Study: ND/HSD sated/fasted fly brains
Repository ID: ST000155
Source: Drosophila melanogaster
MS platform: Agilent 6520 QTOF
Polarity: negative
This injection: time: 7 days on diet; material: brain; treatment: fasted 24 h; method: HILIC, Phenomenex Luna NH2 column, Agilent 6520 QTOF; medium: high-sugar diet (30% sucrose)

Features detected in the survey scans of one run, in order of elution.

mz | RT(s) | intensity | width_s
233.045 | 932 | 8.2e2 | 19
156.944 | 933 | 1.3e3 | 15
293.892 | 933 | 8.1e2 | 11
236.861 | 935 | 7.7e2 | 12
270.927 | 936 | 9.1e2 | 18
211.057 | 936 | 6.6e2 | 12
194.937 | 937 | 1.3e3 | 15
209.978 | 940 | 1.3e3 | 12
343.951 | 940 | 8.9e2 | 20
212.909 | 940 | 8.2e2 | 21
383.973 | 941 | 1.9e3 | 13
291.924 | 941 | 7.6e2 | 14
283.262 | 941 | 6.7e2 | 6
88.041 | 942 | 1.8e3 | 15
325.010 | 942 | 1.2e3 | 15
303.930 | 942 | 7.2e2 | 15
114.019 | 943 | 1.9e3 | 10
270.931 | 943 | 8.5e2 | 14
346.987 | 943 | 7.2e2 | 10
461.948 | 943 | 7.0e2 | 15
381.904 | 943 | 6.7e2 | 11
275.949 | 943 | 6.5e2 | 14
134.970 | 943 | 6.3e2 | 32
255.232 | 944 | 1.7e3 | 53
171.138 | 944 | 9.9e2 | 31
71.015 | 944 | 8.8e2 | 11
362.960 | 944 | 8.3e2 | 8
340.981 | 944 | 7.8e2 | 7
209.976 | 945 | 1.3e3 | 13
225.952 | 945 | 1.0e3 | 11
956.973 | 946 | 1.2e3 | 43
171.983 | 946 | 7.4e2 | 9
487.099 | 947 | 7.8e2 | 14
317.039 | 949 | 1.9e3 | 14
121.029 | 949 | 7.4e2 | 168
248.974 | 950 | 1.2e3 | 12
98.951 | 950 | 6.5e2 | 8
270.882 | 951 | 1.2e3 | 7
301.065 | 952 | 1.7e3 | 13
283.264 | 952 | 8.0e2 | 17
